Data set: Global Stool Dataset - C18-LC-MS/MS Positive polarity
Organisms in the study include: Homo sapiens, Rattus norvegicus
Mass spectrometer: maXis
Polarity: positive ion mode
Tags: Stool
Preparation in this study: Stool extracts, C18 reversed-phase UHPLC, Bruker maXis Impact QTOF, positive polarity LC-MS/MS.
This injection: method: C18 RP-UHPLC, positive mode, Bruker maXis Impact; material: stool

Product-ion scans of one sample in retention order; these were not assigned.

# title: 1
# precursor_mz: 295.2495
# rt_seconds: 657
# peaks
    295.251: 162
    277.242: 63
    259.228: 37
    243.109: 37
    194.162: 33
    175.137: 33
    133.094: 49
    114.054: 80
    113.054: 999
    107.081: 95
    105.063: 54
    96.048: 36
    95.080: 34
    95.044: 333

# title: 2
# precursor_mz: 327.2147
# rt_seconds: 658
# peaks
    327.215: 999
    285.891: 89
    237.149: 154
    223.051: 90
    213.009: 96
    195.077: 84
    178.111: 103
    171.013: 95
    153.053: 91
    143.075: 96
    137.088: 93
    135.110: 79
    121.093: 202
    115.913: 82

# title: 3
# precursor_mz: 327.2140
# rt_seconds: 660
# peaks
    327.213: 999
    325.197: 100
    309.272: 91
    275.152: 79
    253.030: 84
    233.909: 96
    193.039: 193
    175.066: 81
    161.989: 83
    159.077: 84
    149.018: 161
    139.004: 83
    110.001: 78
    95.082: 88

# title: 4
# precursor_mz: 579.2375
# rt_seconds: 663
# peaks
    579.233: 73
    538.267: 55
    537.263: 150
    536.253: 563
    535.372: 33
    535.248: 999
    517.240: 44
    507.257: 56
    507.223: 39
    506.203: 48
    489.243: 46
    461.228: 31
    447.198: 40

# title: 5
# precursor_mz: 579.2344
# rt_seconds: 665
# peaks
    579.238: 117
    538.263: 250
    537.333: 85
    537.260: 602
    536.252: 360
    535.246: 999
    508.243: 58
    507.248: 51
    491.267: 65
    489.247: 85
    463.230: 50
    462.219: 67
    448.203: 51
    151.066: 47

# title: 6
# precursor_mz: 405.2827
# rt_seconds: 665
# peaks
    205.111: 37
    191.097: 130
    177.084: 37
    152.071: 105
    151.068: 999
    123.074: 63

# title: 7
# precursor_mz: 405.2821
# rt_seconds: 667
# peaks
    205.114: 45
    191.098: 122
    152.072: 115
    151.069: 999
    123.075: 65

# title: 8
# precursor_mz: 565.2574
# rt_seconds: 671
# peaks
    565.256: 999
    562.106: 31
    507.239: 33
    506.248: 47
    500.103: 35
    434.236: 28
    428.889: 30
    411.346: 47
    266.987: 28
    247.224: 29
    198.113: 28
    171.120: 28
    123.114: 28
    109.096: 32

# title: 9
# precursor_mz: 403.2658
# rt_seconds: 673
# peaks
    403.262: 504
    267.176: 102
    208.996: 101
    205.110: 166
    192.971: 102
    191.098: 361
    189.163: 107
    152.074: 137
    151.069: 999
    149.091: 101
    133.097: 108
    123.074: 150
    111.038: 118
    97.064: 118

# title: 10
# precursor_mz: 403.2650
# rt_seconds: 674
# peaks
    403.265: 383
    401.290: 109
    387.281: 157
    343.249: 133
    343.174: 85
    327.221: 86
    205.116: 91
    191.101: 148
    177.092: 89
    177.016: 85
    165.085: 93
    157.106: 98
    152.073: 179
    151.069: 999

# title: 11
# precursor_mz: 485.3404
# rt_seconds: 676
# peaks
    485.339: 999
    482.807: 73
    482.380: 74
    392.925: 83
    349.226: 73
    325.207: 72
    318.191: 76
    263.124: 75
    217.123: 81
    175.110: 102
    165.103: 73
    148.062: 74
    122.074: 71
    95.083: 78

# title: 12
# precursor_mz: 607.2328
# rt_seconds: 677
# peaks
    607.230: 999
    605.303: 90
    580.232: 101
    579.247: 153
    579.213: 104
    548.214: 122
    547.211: 127
    519.218: 96
    475.204: 90
    377.218: 102
    331.216: 104
    327.221: 122
    321.222: 119
    119.086: 119
